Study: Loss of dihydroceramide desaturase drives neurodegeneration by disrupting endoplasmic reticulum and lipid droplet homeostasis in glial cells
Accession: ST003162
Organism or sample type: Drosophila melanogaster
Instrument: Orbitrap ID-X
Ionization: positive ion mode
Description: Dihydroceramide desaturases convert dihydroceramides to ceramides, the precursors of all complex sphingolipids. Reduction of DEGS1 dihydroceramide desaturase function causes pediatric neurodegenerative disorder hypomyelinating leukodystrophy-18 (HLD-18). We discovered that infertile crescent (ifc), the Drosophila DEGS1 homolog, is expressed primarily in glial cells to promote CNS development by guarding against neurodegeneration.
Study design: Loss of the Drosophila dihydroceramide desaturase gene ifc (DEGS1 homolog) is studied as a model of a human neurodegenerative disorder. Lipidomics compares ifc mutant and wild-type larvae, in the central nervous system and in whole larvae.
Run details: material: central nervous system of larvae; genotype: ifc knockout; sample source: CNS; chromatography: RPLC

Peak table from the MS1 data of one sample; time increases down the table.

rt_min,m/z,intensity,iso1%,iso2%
15.32,821.665,8.0e4,-,-
15.32,924.650,7.8e4,-,-
15.33,733.595,2.8e5,-,-
15.33,578.522,2.5e5,29,-
15.33,1120.809,1.8e5,-,-
15.33,750.586,4.6e4,-,-
15.33,1163.298,4.5e4,44,-
15.34,817.509,1.2e5,-,-
15.35,860.534,2.9e5,-,-
15.35,931.503,2.6e5,-,-
15.35,840.516,2.5e5,-,-
15.35,743.544,2.1e5,89,-
15.35,1109.316,2.0e5,79,-
15.35,751.527,1.9e5,65,-
15.35,778.597,1.9e5,-,-
15.35,1486.080,1.4e5,108,59
15.35,1124.793,1.2e5,-,-
15.35,1475.079,1.2e5,-,-
15.35,1219.782,1.2e5,109,-
15.35,1162.795,1.2e5,-,-
15.35,1183.796,1.1e5,-,-
15.35,1208.791,1.1e5,52,-
15.35,861.993,1.0e5,-,-
15.35,785.521,9.8e4,52,-
15.35,1121.813,9.4e4,-,-
15.35,1169.796,7.8e4,-,-
15.35,843.017,6.9e4,86,-
15.35,1035.494,6.5e4,-,-
15.35,1184.298,6.0e4,-,-
15.35,788.478,5.9e4,-,-
15.35,938.669,5.8e4,-,-
15.35,1120.309,1.5e5,83,-
15.35,1117.801,6.8e4,-,-
15.35,1209.294,6.3e4,94,-
15.35,1180.788,5.3e4,-,-
15.35,1160.291,5.1e4,-,-
15.35,750.625,4.6e4,-,-
15.35,852.508,4.5e4,-,-
15.36,1109.818,1.3e5,126,-
15.36,909.521,7.1e4,-,-
15.36,884.493,6.8e4,-,-
15.36,806.477,5.0e4,-,-
15.36,794.016,4.3e4,99,-
15.36,834.678,1.8e5,37,-
15.36,932.505,1.0e5,-,-
15.36,862.589,8.9e4,64,-
15.36,805.642,6.8e4,-,-
15.36,685.501,6.7e4,-,-
15.36,861.491,6.2e4,-,-
15.36,1227.767,4.8e4,81,-
15.36,949.474,4.5e4,-,-
15.36,1230.271,4.4e4,-,-
15.37,850.500,6.7e4,111,-
15.38,820.662,2.6e5,-,-
15.38,816.506,2.2e5,-,-
15.38,752.029,1.9e5,-,-
15.38,708.578,1.8e5,61,-
15.38,974.463,1.3e5,-,-
15.38,1208.291,9.8e4,-,-
15.38,946.466,9.2e4,51,-
15.38,854.010,8.7e4,75,-
15.38,842.517,8.6e4,-,-
15.38,833.497,8.0e4,60,-
15.38,1476.092,7.7e4,-,-
15.38,1117.299,7.6e4,-,-
15.38,1106.462,7.5e4,-,-
15.38,786.526,6.9e4,-,-
15.38,1163.799,6.9e4,-,-
15.38,339.345,6.7e4,-,-
15.38,855.487,6.6e4,-,-
15.38,875.497,6.5e4,-,-
15.38,772.515,6.3e4,-,-
15.38,502.317,6.2e4,-,-
15.38,556.442,5.8e4,-,-
15.38,1205.284,5.8e4,-,-
15.38,1210.811,5.6e4,99,-
15.38,936.567,5.6e4,-,-
15.38,745.050,5.5e4,-,-
15.38,600.468,5.1e4,-,-
15.38,880.619,4.4e4,-,-
15.38,540.447,4.1e4,-,-
15.38,812.494,1.6e5,45,28
15.38,908.517,1.3e5,-,-
15.38,890.510,9.4e4,-,-
15.38,385.754,6.8e4,-,-
15.38,700.427,4.0e4,-,-
15.39,881.513,1.2e5,-,-
15.39,804.489,6.2e4,-,-
15.39,892.541,5.8e4,-,-
15.39,1273.262,5.0e4,-,-
15.39,515.366,4.9e4,-,-
15.39,824.530,4.5e4,-,-
15.39,461.273,4.2e4,-,-
15.40,1238.843,8.9e4,59,41
15.40,901.483,5.0e4,-,-
15.40,924.491,4.6e4,-,-
15.40,975.467,5.9e4,-,-
15.40,864.499,5.9e4,90,-
15.40,1128.444,4.9e4,68,-
15.41,968.447,6.2e4,42,-
15.42,298.347,4.4e4,-,-
15.42,1150.427,3.9e4,-,-
15.43,220.935,1.3e5,-,-
15.43,589.461,1.2e5,-,-
15.43,418.881,6.4e4,-,-
15.43,396.899,5.8e4,-,-
15.43,646.544,1.9e5,48,-
15.43,567.405,9.2e4,45,-
15.43,242.917,8.9e4,-,-
15.43,884.682,4.8e4,-,-
15.43,440.863,4.3e4,-,-
15.44,618.513,1.4e5,46,-
15.44,603.477,9.5e4,42,-
15.47,837.619,1.3e5,-,-
15.47,907.528,1.1e5,-,-
15.47,683.510,6.4e4,32,-
15.47,592.488,4.0e4,-,-
15.47,352.935,4.0e4,-,-
15.47,768.045,9.5e4,53,-
15.48,887.552,6.6e4,-,-
15.48,901.512,4.8e4,-,-
15.49,686.473,8.6e4,56,-
15.50,767.543,7.7e4,-,-
15.50,838.623,7.2e4,-,-
15.50,1000.478,5.7e4,-,-
15.50,493.353,5.6e4,-,-
15.50,848.515,5.5e4,-,-
15.50,1061.509,5.1e4,-,-
15.50,1146.323,4.9e4,91,-
15.50,807.585,2.0e5,-,-
15.50,1422.052,8.1e4,103,-
15.50,910.628,8.0e4,-,-
15.50,836.593,5.9e4,-,-
15.50,906.606,5.5e4,-,-
15.50,908.531,5.4e4,-,-
15.50,812.540,5.0e4,-,-
15.51,610.504,1.6e5,-,-
15.51,638.535,1.0e5,-,-
15.51,553.390,7.0e4,-,-
15.51,760.534,6.8e4,-,-
15.51,950.668,4.7e4,-,-
15.52,886.549,2.0e5,-,-
15.52,1223.320,6.8e4,-,-
15.52,783.560,1.3e5,-,-
15.52,814.639,8.6e4,48,-
15.52,778.545,8.6e4,-,-
15.52,398.762,8.5e4,-,-
15.52,820.533,5.8e4,-,-
15.52,1212.328,4.5e4,-,-
15.52,876.514,4.2e4,-,-
15.53,957.518,2.8e5,-,-
15.53,909.625,2.4e5,-,-
15.53,626.215,1.9e5,46,51
15.53,1160.835,1.2e5,-,-
15.53,888.604,1.0e5,45,-
15.53,757.558,8.7e4,-,-
15.53,935.536,7.9e4,-,-
15.53,1258.805,7.9e4,-,-
15.53,729.526,7.9e4,-,-
15.53,1247.314,7.6e4,93,-
15.53,680.581,5.1e4,-,-
15.53,208.181,4.2e4,-,-
15.53,933.514,4.1e4,-,-
15.53,686.182,4.0e4,-,-
15.53,1148.339,1.7e5,86,29
15.53,1149.844,1.2e5,-,-
15.53,523.472,9.7e4,-,-
15.53,910.509,8.7e4,-,-
15.53,891.016,7.5e4,-,-
15.53,1202.320,7.1e4,-,-
15.53,831.658,5.4e4,-,-
15.53,540.447,5.1e4,-,-
15.54,849.542,1.5e5,-,-
15.54,1172.801,6.5e4,-,-
15.54,639.539,5.9e4,-,-
15.55,1159.832,2.0e5,113,-
15.55,759.624,1.8e5,-,-
15.55,808.589,1.4e5,28,-
15.55,611.507,8.8e4,-,-
15.55,812.038,8.6e4,-,-
15.55,1156.824,8.5e4,-,-
15.55,882.280,8.4e4,-,-
15.55,849.632,8.2e4,-,-
15.55,800.476,6.9e4,-,-
15.55,1248.316,6.7e4,-,-
15.55,1255.797,6.7e4,-,-
15.55,982.769,6.2e4,-,-
15.55,938.491,5.5e4,-,-
15.55,765.537,1.1e5,-,-
15.55,888.009,5.4e4,75,-
15.56,1148.841,2.3e5,-,-
15.56,777.542,1.4e5,107,-
15.56,843.525,1.1e5,-,-
15.56,879.260,9.6e4,37,-
15.56,1146.824,8.2e4,-,-
15.56,878.524,6.8e4,-,-
15.56,1162.314,5.6e4,-,-
15.56,1147.326,5.0e4,-,-
15.56,1266.792,4.5e4,-,-
15.56,559.392,4.3e4,-,-
